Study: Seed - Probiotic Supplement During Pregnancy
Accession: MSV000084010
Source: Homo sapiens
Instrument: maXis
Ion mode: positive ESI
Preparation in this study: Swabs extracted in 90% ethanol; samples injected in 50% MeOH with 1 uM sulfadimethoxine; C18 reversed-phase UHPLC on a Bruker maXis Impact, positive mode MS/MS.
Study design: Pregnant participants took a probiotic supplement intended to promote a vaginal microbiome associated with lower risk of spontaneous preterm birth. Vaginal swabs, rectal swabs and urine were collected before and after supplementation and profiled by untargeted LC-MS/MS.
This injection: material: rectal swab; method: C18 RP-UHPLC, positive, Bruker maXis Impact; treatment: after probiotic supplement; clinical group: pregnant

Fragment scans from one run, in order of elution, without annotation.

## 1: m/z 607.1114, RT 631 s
117.0893:1000;87.0424:492;175.1314:485;115.0740:407;99.0790:319;157.1204:303;108.0840:178;233.1745:133;118.0924:118;101.0944:113;
100.0815:90;176.1363:70;355.0676:43;605.4360:42

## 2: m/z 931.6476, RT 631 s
931.6463:1000;795.5432:9;115.0740:8;563.3784:7;447.2929:7;679.4623:7;621.4276:7

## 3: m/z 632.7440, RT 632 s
629.4278:1000;629.7621:697;629.0936:519;630.0974:173;630.4321:64;628.7619:49;621.4192:32;307.1057:30;249.0607:29;630.7687:28;
447.2922:25;563.3788:25;247.0456:23;365.1442:23

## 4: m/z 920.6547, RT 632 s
117.0900:1000;737.5026:946;389.2505:918;175.1319:899;621.4180:844;447.2928:833;563.3767:799;505.3332:764;679.4622:721;795.5483:711;
917.1237:604;157.1214:551;186.1230:542;99.0792:521

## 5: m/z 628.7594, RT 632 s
628.7589:1000;249.0624:15;174.0697:12;232.1125:12;447.2946:11;203.0921:11;621.4188:9;307.1040:8;389.2497:7;563.3772:7;
365.1447:6;505.3357:6;380.2457:6;117.0889:6

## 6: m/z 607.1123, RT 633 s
117.0899:1000;87.0430:422;175.1316:396;157.1202:295;115.0740:283;99.0787:224;108.0849:156;101.0946:123;233.1743:107;118.0944:99;
117.9587:60;176.1358:53;251.1837:52;79.0635:49

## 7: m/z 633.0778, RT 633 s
629.7616:1000;629.4275:625;630.0972:540;630.4313:147;629.0959:127;621.4189:110;249.0612:88;174.0710:83;563.3751:78;505.3382:59;
307.1033:49;630.7621:49;247.0447:48;423.1859:48

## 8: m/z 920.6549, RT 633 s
117.0892:1000;447.2910:959;679.4622:859;389.2512:832;175.1316:823;505.3352:812;737.4998:796;563.3754:762;621.4188:758;795.5485:652;
186.1224:557;853.5882:538;917.1274:516;233.1722:476

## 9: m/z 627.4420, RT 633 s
624.0352:1000;203.0904:192;232.1127:187;625.0349:171;174.0704:167;249.0615:144;389.2512:136;563.3747:119;447.2946:116;621.4202:114;
117.0902:114;380.2450:113;505.3301:97;542.0060:91

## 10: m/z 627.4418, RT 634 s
624.0350:1000;203.0920:241;232.1126:217;174.0703:184;447.2927:151;261.1333:148;155.0771:136;539.2687:125;621.4205:118;249.0627:117;
625.0410:112;542.0128:97;563.3766:94;409.2632:94

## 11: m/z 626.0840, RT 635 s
623.0321:1000;624.0354:208;541.0093:107;622.0299:86;478.9916:40;540.0046:37;559.0217:36;477.9884:31;203.0922:25;174.0707:21;
232.1125:20

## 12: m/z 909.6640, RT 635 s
117.0896:1000;175.1316:920;115.0743:451;233.1726:434;108.0842:392;157.1212:356;137.1058:302;87.0434:300;99.0793:250;166.1263:188;
367.2659:150;425.3081:126;173.1159:118;291.2196:96

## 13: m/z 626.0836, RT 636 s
623.0323:1000;624.0345:222;541.0084:100;622.0282:94;478.9922:35;540.0054:31;559.0205:28;174.0697:26;477.9907:23

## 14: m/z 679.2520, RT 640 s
365.1347:1000;337.1037:546;366.1387:230;338.1045:95;117.9580:21

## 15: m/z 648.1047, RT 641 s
648.1043:1000;337.1036:769;338.1073:130;249.0596:28;232.1130:27;629.0948:25;174.0686:24;447.2894:23;117.9601:21;261.1327:21;
203.0922:19;628.7623:15

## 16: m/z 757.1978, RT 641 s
438.2864:1000;409.2641:743;467.3080:704;496.3301:556;380.2451:496;438.7899:490;389.2512:432;525.3481:432;554.3716:396;447.2939:383;
496.8320:357;175.1321:344;467.8103:328;583.3958:326

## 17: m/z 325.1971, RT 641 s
215.8891:1000;243.8830:563;233.8984:444;220.8681:431;230.8660:402;115.9627:397;261.8927:285;116.9696:273;202.8656:251;217.8842:245;
210.8833:224;192.8723:194;238.8773:193;117.9579:167

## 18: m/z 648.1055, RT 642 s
648.1057:1000;337.1043:364;338.1083:58;117.9587:19;174.0690:17;249.0610:17;117.0892:14;505.3338:13;563.3870:11;262.1303:11;
621.4206:11;115.0737:11;645.4952:10;157.1228:10

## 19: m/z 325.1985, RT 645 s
215.8874:1000;243.8826:631;233.8981:569;220.8670:564;230.8644:410;115.9631:323;261.8932:270;210.8832:235;116.9704:209;238.8796:203;
202.8667:200;217.8824:188;192.8720:187;234.8978:164

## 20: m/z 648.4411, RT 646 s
648.4408:1000;337.1038:133;338.1055:15;447.2897:10;621.4237:10;389.2510:9;438.2903:7;505.3368:7;174.0711:7;175.0707:7;
563.3762:6;496.3248:6;203.0918:5

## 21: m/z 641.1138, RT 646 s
438.2858:1000;409.2662:997;467.3077:942;638.4268:854;447.2940:775;389.2507:733;638.0925:719;496.3296:679;638.7603:608;380.2462:590;
467.8087:577;117.0899:513;351.2238:453;175.1312:449

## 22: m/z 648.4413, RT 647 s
648.4406:1000;337.1041:67;174.0713:8;621.4240:7;338.1067:7;467.3107:7;447.2928:7;563.3760:6;505.3364:6;438.2887:5

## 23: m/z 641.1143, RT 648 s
409.2661:1000;467.3083:887;438.2869:858;447.2918:813;380.2470:746;389.2525:649;496.3297:583;313.1971:521;505.3326:511;467.8094:502;
638.4240:477;496.8271:436;525.3513:434;351.2224:423

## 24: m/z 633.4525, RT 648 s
117.0896:1000;447.2924:631;175.1322:596;108.0844:594;505.3350:588;389.2510:547;157.1209:475;137.1053:427;563.3792:403;621.4156:345;
115.0747:337;99.0789:309;166.1266:283;87.0429:272

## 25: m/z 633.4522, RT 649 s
108.0847:1000;117.0893:1000;447.2919:962;175.1315:871;505.3358:725;389.2508:712;157.1202:594;87.0434:585;99.0796:511;563.3766:510;
137.1047:475;115.0742:459;621.4185:451;166.1266:450

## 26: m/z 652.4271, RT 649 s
649.1090:1000;648.7768:636;649.4437:516;337.1037:454;649.7781:132;648.4406:110;338.1065:99;249.0618:57;650.1121:51;621.4200:49;
307.1050:43;563.3801:42;247.0470:36;505.3325:35

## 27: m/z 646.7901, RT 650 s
337.1033:1000;447.2909:241;174.0705:239;505.3363:234;232.1119:228;563.3713:222;389.2501:193;203.0910:192;380.2441:184;117.0896:172;
409.2655:163;621.4178:162;438.2843:160;467.3099:142

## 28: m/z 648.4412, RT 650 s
648.4412:1000;337.1037:40;447.2942:8;563.3753:7;621.4221:6;505.3363:6;174.0709:6;338.1071:6;389.2520:5

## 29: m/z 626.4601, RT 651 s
623.0327:1000;624.0338:258;541.0101:118;117.0901:63;175.1306:46;559.0167:36;87.0430:34;540.0084:32;157.1229:28;478.9933:26;
115.0730:24;542.0116:23

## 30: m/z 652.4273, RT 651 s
649.1099:1000;648.7745:639;649.4437:518;337.1044:371;649.7795:138;648.4427:98;338.1069:74;621.4171:47;249.0613:42;650.1110:38;
447.2913:34;563.3753:32;505.3316:30;365.1461:27

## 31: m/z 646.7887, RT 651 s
337.1039:1000;447.2948:373;389.2505:337;174.0701:311;203.0912:285;563.3768:281;438.2869:270;621.4182:251;505.3345:241;117.0895:206;
409.2665:195;232.1114:178;467.3102:161;307.1041:160

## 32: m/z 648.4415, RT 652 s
648.4410:1000;337.1042:28;447.2923:7;389.2508:6;621.4197:5

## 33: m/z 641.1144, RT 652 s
409.2654:1000;438.2863:991;467.3078:920;447.2933:837;389.2501:783;496.3273:763;380.2456:725;117.0899:569;525.3499:560;409.7679:499;
438.7888:499;505.3344:482;351.2234:470;175.1311:425

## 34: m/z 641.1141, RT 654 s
438.2870:1000;467.3083:899;409.2662:785;380.2462:700;389.2517:696;447.2943:649;496.3303:606;438.7903:506;117.0899:465;467.8110:452;
525.3520:419;409.7673:397;351.2235:394;505.3343:376

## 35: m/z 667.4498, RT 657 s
667.4529:1000;648.1078:92;648.4409:90;648.7724:49;174.0721:35;649.1094:24;203.0893:23;261.1336:23;365.1411:23;232.1144:21;
664.4526:14;117.9607:12;368.1906:12;398.2135:11

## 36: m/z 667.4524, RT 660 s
667.4523:1000;648.4395:23;648.1039:19;365.1447:10;648.7722:9;447.2960:8

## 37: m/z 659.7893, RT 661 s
657.4384:1000;657.7731:990;658.1059:646;409.2638:178;467.3066:155;437.2796:135;380.2445:127;389.2495:127;438.2853:119;466.3020:112;
447.2931:110;115.0743:108;496.3308:105;351.2235:100

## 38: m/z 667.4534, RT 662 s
667.4537:1000;648.4389:8;648.1025:8;621.4152:6

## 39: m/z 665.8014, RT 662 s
663.4725:1000;648.1072:935;447.2957:647;438.2862:590;505.3291:508;467.3065:501;648.4457:477;496.3337:470;496.8249:448;621.4296:412;
525.3495:372;351.2252:273;662.4468:257;380.2432:252

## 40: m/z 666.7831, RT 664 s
666.7827:1000;648.4435:25;380.2444:21;438.2887:18;365.1404:16;648.1061:16;563.3771:14;467.8092:14;663.4653:14;409.2646:14;
496.3262:13;447.2939:13;505.3434:12;409.7682:12

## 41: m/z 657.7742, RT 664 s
657.7711:1000;409.2667:394;467.3090:301;438.2871:285;380.2451:235;447.2926:210;389.2497:183;496.3314:178;525.3502:159;467.8120:154;
496.8304:141;331.2106:124;117.0889:123;466.3023:119

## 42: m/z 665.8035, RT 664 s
663.4636:1000;505.3337:893;563.3683:775;447.2939:767;438.2855:764;648.7809:688;648.1013:610;496.3251:604;648.4473:604;389.2484:571;
621.4164:537;351.2280:534;409.2658:508;380.2488:474

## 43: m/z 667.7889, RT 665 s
667.7892:1000;667.4542:887;668.1230:639;667.1167:107;666.7822:97

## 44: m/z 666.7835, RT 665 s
666.7829:1000;380.2470:34;447.2963:34;438.2878:29;621.4148:28;563.3738:27;409.2658:24;505.3381:24;467.3081:24;389.2479:20;
175.1330:16;496.3341:16;117.0888:15

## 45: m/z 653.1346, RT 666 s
337.1041:1000;338.1073:183;108.0851:107;117.0899:106;175.1321:82;563.3726:73;115.0749:69;233.1711:64;447.2921:56;81.0308:51;
621.4176:49;649.7816:48;650.1094:43;505.3413:42

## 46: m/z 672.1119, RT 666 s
668.7908:1000;668.4572:869;669.1259:490;668.1236:231;672.1132:159;669.4602:115;667.7879:51;648.4384:34;669.7972:34;563.3781:27;
447.2940:23;621.4215:22;337.1057:21

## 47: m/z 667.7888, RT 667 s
667.7886:1000;667.4540:876;668.1229:611;666.7822:56;667.1163:53

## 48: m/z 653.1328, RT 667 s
337.1039:1000;338.1070:205;175.1316:139;157.1210:102;505.3304:99;117.0901:98;447.2951:93;108.0845:92;563.3759:80;389.2492:67;
99.0795:64;115.0740:58;87.0430:54;166.1245:51

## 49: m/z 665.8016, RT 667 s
438.2872:1000;621.4209:794;663.4684:778;662.4644:729;447.2897:699;505.3317:653;467.3066:645;563.3727:635;496.3317:634;380.2484:513;
409.2644:478;662.8028:428;389.2525:408;342.2176:393

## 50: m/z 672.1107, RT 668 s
668.7916:1000;668.4571:969;669.1265:482;668.1208:199;672.1124:179;669.4587:123;667.7886:74;669.7950:52;365.1408:22;249.0644:22

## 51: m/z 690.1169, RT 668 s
667.7878:1000;667.4526:851;668.1216:619;668.4564:320;668.7888:102;687.1339:62;686.7982:55;666.7838:28;667.1158:27;686.4620:25;
368.1953:24;687.4678:24;337.1038:23;669.1219:22

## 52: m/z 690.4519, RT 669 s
667.7894:1000;667.4544:708;668.1221:606;668.4553:273;687.1360:86;668.7891:70;686.7978:34;669.1340:27;687.4481:22;667.1196:21

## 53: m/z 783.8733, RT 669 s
783.8746:1000;667.4567:146;667.7874:146;764.8638:83;668.1207:78;764.1919:70;668.4551:52;764.5292:43;337.1011:27;782.1701:17;
781.1912:16;765.5278:15;365.1341:13;197.9733:12

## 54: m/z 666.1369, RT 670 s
447.2921:1000;409.2644:856;389.2509:797;621.4181:769;496.3318:733;438.2863:717;505.3345:646;563.3790:594;467.3093:560;663.4653:489;
662.5518:451;380.2451:435;117.0896:418;331.2066:417

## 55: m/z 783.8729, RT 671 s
783.8736:1000;667.4548:110;667.7866:94;668.1257:80;764.1910:48;668.4600:46;764.5244:32;764.8645:27;781.5256:21;668.7832:18;
781.1892:17;765.1926:16;781.8308:14;782.2011:14

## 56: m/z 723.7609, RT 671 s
667.7886:1000;667.4548:859;668.1220:581;668.4578:344;685.4393:169;668.7885:88;686.4392:61;669.1276:44

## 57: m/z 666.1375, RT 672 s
447.2937:1000;467.3090:747;409.2664:731;621.4200:719;389.2502:637;563.3749:622;505.3377:589;496.3313:583;438.2835:552;380.2461:542;
331.2103:470;495.2655:455;662.5671:370;438.7902:367

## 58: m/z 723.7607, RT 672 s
685.4370:1000;667.7872:430;667.4539:423;668.1227:326;686.4420:297;668.4575:133;687.4433:59;668.7926:51;551.3289:22

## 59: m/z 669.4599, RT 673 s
667.7889:1000;667.4542:871

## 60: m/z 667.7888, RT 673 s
667.7890:1000;667.4543:885;668.1234:620;667.1158:6

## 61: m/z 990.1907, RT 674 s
990.1907:1000;667.4529:31;667.7869:28;668.1234:19;988.6725:11;668.4717:8

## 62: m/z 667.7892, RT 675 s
667.7886:1000;667.4544:881;668.1231:629

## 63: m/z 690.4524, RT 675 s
667.7894:1000;667.4550:906;668.1238:668;687.1360:457;686.7990:391;687.4655:376;668.4597:269;687.8057:137;668.7930:123;688.1337:70;
686.4571:32;669.1318:31;688.4494:28

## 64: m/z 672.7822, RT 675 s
669.1292:1000;669.4604:771;672.7834:754;668.7975:277;669.7939:246;668.1238:175;668.4531:144;667.7833:113;365.1392:109;623.0894:93;
423.1810:91;662.1125:90;670.1422:75;129.9853:72

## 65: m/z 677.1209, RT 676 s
677.1190:1000;365.1345:744;337.1042:421;366.1379:149;408.2564:71;438.2839:65;466.3004:60;661.7910:58;115.0755:56;496.3257:53;
495.3179:50;338.1113:49;503.3197:47;641.4541:41

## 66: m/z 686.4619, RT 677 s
686.4630:1000;667.7895:502;667.4544:386;668.1226:278;668.4573:118;668.7928:29

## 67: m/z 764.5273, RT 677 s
764.5259:1000;667.7874:129;667.4539:112;668.1194:57;668.4549:30;158.9622:16;710.8167:15;226.9465:13;687.1182:12;762.5335:11;
265.9649:11;385.0247:11

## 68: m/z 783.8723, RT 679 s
783.8725:1000;667.7904:34;667.4515:30;668.1248:24;764.1863:14;764.5225:12;782.1965:10;668.4512:9;764.8552:9;781.1865:9;
158.9651:8;668.7901:6;409.2665:5

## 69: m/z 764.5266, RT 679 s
764.5255:1000;667.4550:117;667.7875:100;668.1127:46;226.9482:24;711.1353:22;687.1379:21;668.7796:18;668.4542:18;686.1266:18;
686.8014:17;687.4692:16;90.9772:14;129.9849:13

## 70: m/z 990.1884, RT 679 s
990.1906:1000;667.7887:32;668.1170:25;686.8125:20;687.1476:13

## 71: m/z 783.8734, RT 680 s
783.8738:1000;667.7877:28;667.4549:17;764.5234:9;686.1297:9;668.1132:7;764.8583:6;467.8056:6;216.0990:5;782.1894:5

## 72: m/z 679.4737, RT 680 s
677.1199:1000;676.7845:746;677.4536:566;365.1360:453;677.7890:248;337.1034:216;366.1402:111;467.3094:76;438.2868:64;380.2454:63;
437.2797:62;661.7837:55;445.2807:54;409.2634:49

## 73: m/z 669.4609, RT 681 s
667.7888:1000;667.4540:903

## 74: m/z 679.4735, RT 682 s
677.1188:1000;676.7860:708;677.4539:551;365.1359:428;677.7864:283;337.1060:188;438.2863:97;467.3088:91;366.1385:85;409.2667:84;
380.2463:79;496.3274:79;389.2506:65;438.7859:62

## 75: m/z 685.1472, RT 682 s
667.4545:1000;667.7867:790;668.1252:370;668.4555:118;467.3053:110;226.9514:105;679.4578:102;505.3348:99;682.7891:88;447.2960:80;
682.4737:77;129.9851:63

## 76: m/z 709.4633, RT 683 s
687.1361:1000;686.8010:953;687.4715:656;687.8058:308;365.1351:284;686.1299:159;686.4666:148;707.1699:85;688.4716:80;688.1336:62;
707.4852:56;366.1427:55;667.7888:55;667.4498:54

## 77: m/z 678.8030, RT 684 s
677.1198:1000;676.7869:948;365.1344:592;337.1036:301;438.2878:205;409.2650:173;467.3082:172;380.2459:122;496.3293:109;117.0896:102;
447.2942:100;409.7668:91;554.3719:87;389.2504:85

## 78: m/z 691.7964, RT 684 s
688.1387:1000;667.7859:982;688.4743:873;667.4528:707;691.7980:658;668.1240:467;688.8074:381;687.8017:375;668.4610:212;687.4738:115;
689.1362:90;668.8035:85;337.1049:60;226.9527:54

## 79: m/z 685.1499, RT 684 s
667.4576:1000;667.7881:930;505.3333:289;679.4557:285;389.2499:281;668.1262:274;467.3104:267;496.3334:256;175.1342:240;438.2911:232;
409.2670:220;621.4151:212;668.4535:210;447.2883:208

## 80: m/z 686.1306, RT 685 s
686.1304:1000;667.7879:113;667.4564:68;668.1263:27;467.3080:23;438.2873:22;409.2609:21;668.4574:16;447.3008:15;505.3322:13;
438.7904:13;175.1324:12;218.9174:11;563.3773:11

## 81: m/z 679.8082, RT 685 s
677.1204:1000;676.7847:819;677.4559:808;365.1349:794;409.2643:456;438.2873:362;337.1042:339;677.7941:326;467.3088:283;496.3293:254;
447.2932:245;525.3512:233;389.2510:213;380.2453:206

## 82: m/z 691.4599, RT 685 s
687.8051:1000;688.1385:685;688.4736:294;687.4699:218;691.4617:150;667.4545:119;667.7860:94;688.8074:70;668.1226:64;687.1364:52;
668.4636:29

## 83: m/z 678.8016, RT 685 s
365.1373:1000;676.7866:859;677.1222:825;438.2864:451;337.1050:416;409.2666:356;467.3075:353;496.3300:339;447.2933:276;389.2504:273;
380.2462:214;525.3499:208;366.1366:204;467.8100:196

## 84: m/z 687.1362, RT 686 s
687.1364:1000;667.7871:5

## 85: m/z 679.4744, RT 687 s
365.1357:1000;676.7866:902;677.1226:881;467.3071:800;409.2662:754;438.2863:723;677.4562:661;380.2449:633;337.1042:561;496.3278:542;
389.2489:443;447.2932:440;467.8093:381;409.7698:314

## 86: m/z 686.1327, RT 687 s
686.1285:1000;667.4534:72;438.2850:54;409.2659:50;380.2469:42;563.3733:40;447.2916:36;525.3478:34;505.3356:32;496.8272:31;
389.2528:30;438.7906:28;679.4636:27;621.4196:27

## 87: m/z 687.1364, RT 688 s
687.1363:1000;686.8018:872;687.4708:653;686.4642:36;686.1290:32

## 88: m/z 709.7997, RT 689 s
687.1353:1000;686.8015:954;687.4709:648;687.8054:371;688.1408:120;365.1373:85;706.1503:32;366.1382:29;688.4758:28;707.4913:24;
707.1708:24;706.4820:23;706.8266:21;686.1282:21

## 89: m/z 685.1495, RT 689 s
409.2693:1000;467.3080:711;447.2904:692;679.4600:663;438.2834:555;496.3312:537;380.2436:535;667.7840:494;682.1514:486;563.3777:478;
505.3370:472;351.2241:469;682.2390:413;409.7684:406

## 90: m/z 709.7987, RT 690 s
687.1359:1000;686.8020:807;687.4709:661;687.8072:370;688.1403:106;365.1353:80;688.4753:40;706.1463:25;706.8164:25;707.1554:22;
706.4801:22;366.1439:21

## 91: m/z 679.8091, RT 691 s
438.2868:1000;409.2664:784;467.3086:682;496.3305:612;365.1359:590;380.2460:564;389.2493:536;447.2931:524;525.3486:473;351.2242:431;
467.8111:430;409.7664:401;117.0903:381;438.7892:377
